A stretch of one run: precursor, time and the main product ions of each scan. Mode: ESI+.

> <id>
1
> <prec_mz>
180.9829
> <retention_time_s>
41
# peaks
92.9932:0.08
101.0057:1.00
102.0056:0.12
102.9992:0.18
110.0084:0.12
111.0082:0.07
115.0074:0.08
122.9856:0.10
124.9681:0.11
124.9983:0.05
125.9727:0.06
140.0095:0.43
141.0090:0.14
143.9891:0.07
159.0081:0.10

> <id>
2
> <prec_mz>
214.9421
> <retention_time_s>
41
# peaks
97.9946:0.12
106.9999:0.23
107.9966:0.05
108.9942:0.04
116.0057:0.47
117.0058:0.03
125.0111:0.08
137.0007:0.60
137.9978:0.10
138.9933:0.04
146.0072:1.00
147.0059:0.19
176.0071:0.23

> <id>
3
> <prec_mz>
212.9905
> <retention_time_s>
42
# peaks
89.9844:0.05
97.9943:0.20
107.0001:0.36
107.9993:0.03
116.0067:0.51
116.9710:0.03
125.0082:0.08
136.9996:0.71
137.0847:0.03
137.9991:0.06
146.0056:1.00
147.0063:0.11
176.0096:0.55
176.9993:0.03

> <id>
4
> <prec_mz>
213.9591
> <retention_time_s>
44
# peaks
97.9935:0.15
106.9999:0.22
108.9914:0.04
116.0051:0.44
117.0068:0.04
125.0090:0.06
137.0007:0.75
137.9978:0.05
146.0072:1.00
147.0049:0.20
156.0170:0.04
176.0093:0.30
177.0058:0.07

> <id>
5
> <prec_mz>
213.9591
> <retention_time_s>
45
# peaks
97.9954:0.16
98.9889:0.05
106.9993:0.24
108.9899:0.05
116.0031:0.55
117.0033:0.06
125.0093:0.09
126.0135:0.03
137.0005:0.76
137.9965:0.13
146.0063:1.00
147.0052:0.19
176.0075:0.19
177.0042:0.11

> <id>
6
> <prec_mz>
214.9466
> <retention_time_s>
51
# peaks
90.9858:0.04
97.9959:0.19
107.0004:0.35
107.9980:0.06
108.9970:0.06
116.0056:0.56
117.0036:0.08
125.0089:0.09
136.9342:0.06
137.0024:0.91
138.0003:0.16
138.9943:0.03
140.0164:0.03
146.0083:1.00
146.0463:0.03
147.0068:0.15
147.9983:0.07
153.0853:0.03
176.0079:0.39
177.0103:0.12
178.0097:0.05

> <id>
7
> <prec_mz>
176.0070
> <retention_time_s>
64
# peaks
89.9799:0.04
90.9870:0.04
97.9953:0.39
98.9906:0.07
99.9910:0.06
101.0004:0.07
106.9994:0.72
107.9982:0.07
108.9924:0.08
116.0058:1.00
117.0033:0.11
118.0003:0.07
125.0120:0.20
127.0070:0.04
137.0009:0.69
137.9984:0.08
138.9946:0.04
146.0067:0.92
147.0041:0.15
148.0009:0.10
154.9696:0.04

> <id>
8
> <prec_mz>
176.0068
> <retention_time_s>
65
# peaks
85.9460:0.03
90.9874:0.05
97.9949:0.58
98.9910:0.05
99.9929:0.05
107.0002:0.99
107.9996:0.09
108.9898:0.06
111.8397:0.04
115.9089:0.04
116.0047:1.00
117.0008:0.10
117.9997:0.08
125.0105:0.24
126.0069:0.06
136.9446:0.04
137.0001:0.63
137.9980:0.17
139.9630:0.03
140.0112:0.05
146.0056:0.48
147.0049:0.14
148.0064:0.05

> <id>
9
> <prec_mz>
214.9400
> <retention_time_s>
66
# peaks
90.9829:0.03
97.9941:0.18
107.0001:0.34
107.9834:0.03
107.9992:0.09
109.0019:0.06
116.0057:0.44
117.0071:0.14
125.0107:0.08
136.9633:0.03
136.9999:0.73
137.0718:0.03
138.0004:0.17
138.9956:0.05
140.0182:0.04
146.0062:1.00
146.0954:0.03
147.0020:0.19
148.0020:0.07
176.0091:0.26
177.0048:0.06

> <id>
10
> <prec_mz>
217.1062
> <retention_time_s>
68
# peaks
90.9852:0.06
97.9956:0.30
98.9933:0.05
99.9927:0.05
106.9995:0.28
108.9961:0.09
116.0060:0.45
117.0021:0.18
122.9704:0.04
125.0140:0.20
126.0065:0.09
137.0011:0.91
137.0930:0.05
138.0000:0.26
138.9994:0.12
139.9885:0.06
140.0081:0.23
140.9969:0.12
146.0069:1.00
147.0034:0.17
148.0025:0.14
148.9976:0.04
155.0067:0.05
158.9408:0.05
158.9992:0.09
176.0049:0.29
177.0063:0.14
178.0045:0.04
200.9887:0.08

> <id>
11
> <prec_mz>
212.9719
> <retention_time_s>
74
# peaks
97.9921:0.18
107.0014:0.51
116.0047:0.28
117.0022:0.04
125.0096:0.04
136.9404:0.05
136.9998:0.87
146.0064:1.00
147.8480:0.05
155.0146:0.05
176.0054:0.26

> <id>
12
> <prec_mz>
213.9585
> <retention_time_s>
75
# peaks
97.9946:0.17
106.9998:0.20
107.9960:0.06
116.0061:0.58
117.0030:0.05
125.0066:0.16
126.0018:0.04
137.0009:1.00
137.9978:0.11
138.0343:0.03
138.9945:0.04
146.0078:0.70
146.1758:0.03
147.0034:0.15
158.0233:0.04
166.0232:0.03
176.0085:0.35
177.0028:0.08

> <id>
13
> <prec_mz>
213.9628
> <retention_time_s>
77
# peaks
97.9955:0.17
99.9898:0.06
107.0000:0.31
107.9925:0.06
116.0050:0.46
117.0037:0.05
125.0106:0.08
126.0126:0.04
136.9182:0.03
137.0018:0.59
138.0008:0.08
139.0035:0.03
146.0073:1.00
147.0074:0.10
155.0126:0.04
176.0040:0.23
177.0031:0.09

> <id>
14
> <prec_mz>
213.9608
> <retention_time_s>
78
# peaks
97.9951:0.16
98.0349:0.06
99.9916:0.08
106.9377:0.05
106.9999:0.30
107.9984:0.04
116.0051:0.63
117.0037:0.05
125.0106:0.14
137.0007:0.93
138.0009:0.15
139.0002:0.05
146.0069:1.00
147.0008:0.16
155.0078:0.03
176.0091:0.33
177.0097:0.03

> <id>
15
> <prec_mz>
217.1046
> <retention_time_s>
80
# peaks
97.9943:0.36
98.9884:0.08
99.9824:0.04
106.9997:0.50
107.9980:0.10
108.9952:0.04
116.0056:0.47
117.0061:0.15
118.0021:0.12
125.0122:0.15
125.9747:0.06
134.9525:0.04
136.9995:0.86
137.9961:0.27
138.9959:0.04
140.0048:0.10
141.0000:0.14
143.9884:0.05
146.0069:1.00
147.0042:0.19
148.0044:0.04
149.0003:0.05
157.0117:0.05
158.9536:0.04
159.0076:0.12
176.0072:0.20
177.0065:0.19
177.9979:0.04

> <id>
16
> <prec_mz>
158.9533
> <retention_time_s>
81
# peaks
97.9949:0.18
106.9985:0.25
108.0018:0.21
109.0003:0.07
116.0046:1.00
116.9989:0.06
119.9126:0.06
125.0113:0.14
126.0042:0.06
136.9983:0.11
146.0058:0.50
147.0057:0.19
148.0029:0.08

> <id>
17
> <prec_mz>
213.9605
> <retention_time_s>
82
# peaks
97.9928:0.20
98.9960:0.04
99.9870:0.03
106.9987:0.18
107.9919:0.10
108.9891:0.03
116.0052:0.29
125.0116:0.13
126.0095:0.04
134.9824:0.06
136.9999:0.82
138.0025:0.11
139.0000:0.04
146.0074:1.00
147.0023:0.05
155.0196:0.03
176.0069:0.22
177.0034:0.03

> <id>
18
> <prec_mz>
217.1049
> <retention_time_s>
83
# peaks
90.9866:0.04
97.9951:0.20
98.9786:0.05
99.9973:0.08
106.9997:0.22
107.9995:0.04
108.9938:0.05
116.0035:0.33
116.9997:0.13
119.0006:0.05
122.9847:0.06
125.0114:0.08
136.9221:0.04
137.0001:0.37
137.9997:0.05
140.9972:0.08
146.0067:1.00
147.0053:0.14
148.0020:0.07
150.0052:0.05
159.0047:0.09
168.9498:0.04
176.0085:0.36
177.0013:0.08
204.9864:0.05

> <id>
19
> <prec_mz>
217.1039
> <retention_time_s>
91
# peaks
90.9819:0.06
97.9934:0.20
98.9897:0.06
99.9854:0.12
106.9999:0.44
107.9954:0.07
108.9954:0.07
110.0114:0.06
116.0058:0.69
116.9993:0.16
125.0099:0.08
129.9848:0.06
137.0007:1.00
138.0022:0.33
138.9979:0.12
140.0073:0.25
140.9942:0.10
146.0078:0.77
147.0071:0.31
148.0023:0.17
157.0147:0.18
159.0022:0.12
176.0096:0.43
177.0085:0.12
177.9994:0.12

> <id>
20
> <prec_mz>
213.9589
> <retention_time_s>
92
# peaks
97.9956:0.09
98.9920:0.05
99.9862:0.04
106.9979:0.26
107.9934:0.07
108.9963:0.05
116.0055:0.55
117.0068:0.07
125.0085:0.12
136.9447:0.04
137.0015:0.89
137.9980:0.12
139.0002:0.05
146.0072:1.00
146.9980:0.14
176.0103:0.26
177.0015:0.13

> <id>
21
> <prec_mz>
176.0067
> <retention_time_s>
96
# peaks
80.8931:0.04
90.9861:0.03
97.9944:0.29
98.9799:0.05
98.9936:0.07
99.9925:0.05
101.0051:0.07
106.9999:0.65
107.9993:0.13
108.9949:0.06
109.9992:0.05
116.0052:1.00
117.0007:0.14
118.0038:0.06
125.0103:0.14
126.0006:0.03
137.0004:0.83
137.9984:0.05
138.9914:0.07
139.0124:0.03
140.0060:0.05
146.0062:0.79
147.0037:0.17
147.9967:0.07
156.9697:0.04

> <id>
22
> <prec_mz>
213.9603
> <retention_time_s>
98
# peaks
90.9835:0.04
97.9931:0.20
98.9896:0.06
99.9902:0.06
107.0003:0.59
107.9949:0.06
108.9948:0.04
116.0064:1.00
117.0053:0.09
125.0124:0.25
126.0077:0.06
137.0005:0.57
137.0417:0.03
137.9992:0.10
146.0069:0.79
147.0065:0.15
155.0092:0.03
176.0089:0.23
176.9913:0.03
177.0121:0.10

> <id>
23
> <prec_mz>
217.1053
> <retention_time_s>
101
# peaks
97.9956:0.12
98.9829:0.04
99.9943:0.05
106.9970:0.29
108.9941:0.06
109.9975:0.06
116.0064:0.52
116.9998:0.05
117.9976:0.15
123.0154:0.06
123.9775:0.08
127.0064:0.05
137.0016:0.49
137.1095:0.07
137.9980:0.15
139.0009:0.14
139.9914:0.05
140.0142:0.04
140.9953:0.10
146.0071:1.00
147.0045:0.33
159.0081:0.07
168.9574:0.05
176.0090:0.23
177.0033:0.13
217.1074:0.11

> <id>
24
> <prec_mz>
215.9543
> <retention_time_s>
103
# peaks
97.9932:0.34
98.9884:0.06
99.9906:0.04
107.0004:0.48
107.9974:0.19
108.9899:0.05
110.0087:0.06
116.0067:0.46
117.0024:0.17
118.0020:0.05
125.0117:0.22
127.0020:0.05
136.8822:0.06
136.9606:0.06
137.0012:1.00
138.0022:0.19
138.9877:0.14
140.0035:0.09
146.0065:0.90
147.0029:0.34
148.0005:0.04
155.0006:0.06
176.0070:0.42
177.0086:0.21

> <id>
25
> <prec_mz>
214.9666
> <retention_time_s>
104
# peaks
90.9855:0.08
97.9945:0.27
98.9961:0.09
99.9854:0.03
107.0000:0.42
108.9942:0.03
111.0980:0.04
116.0052:1.00
117.0012:0.11
125.0090:0.09
126.0086:0.04
136.9370:0.03
137.0003:0.57
137.9980:0.06
146.0065:0.58
147.0049:0.14
148.0064:0.05
155.0157:0.04
176.0086:0.12

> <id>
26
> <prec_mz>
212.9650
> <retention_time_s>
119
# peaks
97.9946:0.24
107.0019:0.27
107.9918:0.05
116.0060:0.39
125.0032:0.04
134.9740:0.04
137.0011:0.61
146.0067:1.00
147.0089:0.05
176.0083:0.21
194.9935:0.04

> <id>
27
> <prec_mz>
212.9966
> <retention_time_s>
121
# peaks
97.9945:0.13
106.9971:0.09
116.0048:0.32
125.0096:0.12
137.0019:0.63
138.0000:0.08
146.0072:1.00
147.0035:0.09
176.0092:0.25

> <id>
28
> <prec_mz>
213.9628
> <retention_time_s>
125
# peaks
97.9942:0.06
98.9911:0.04
99.9915:0.04
106.9989:0.21
116.0066:0.49
117.0017:0.10
125.0124:0.04
136.9997:0.68
137.9952:0.08
146.0074:1.00
147.0088:0.08
176.0076:0.16
177.0058:0.07

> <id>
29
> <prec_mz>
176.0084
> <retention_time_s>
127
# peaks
89.9819:0.05
90.9869:0.03
97.9954:0.49
98.9885:0.06
99.9873:0.03
100.9820:0.03
101.0040:0.03
106.9992:0.85
108.0010:0.21
108.9975:0.10
115.9234:0.03
116.0064:1.00
117.0023:0.16
118.0044:0.09
125.0119:0.22
129.9786:0.04
137.0000:0.50
137.9997:0.07
138.9951:0.04
140.0136:0.07
146.0072:0.86
147.0043:0.13
148.0051:0.04

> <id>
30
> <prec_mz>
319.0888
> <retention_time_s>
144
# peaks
134.9776:0.07
162.9723:1.00
163.9796:0.05
164.9579:0.06
180.9800:0.28
182.9881:0.07
184.9709:0.04
198.9836:0.11
240.9851:0.45
241.9904:0.06
242.9810:0.06
258.9933:0.10
279.1212:0.07

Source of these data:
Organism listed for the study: Fungi
MS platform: maXis
Study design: A collection of fungal isolates from varied environments profiled by LC-MS on a maXis instrument for the GNPS platform.
Method: maXis
Title: Fungi Collection
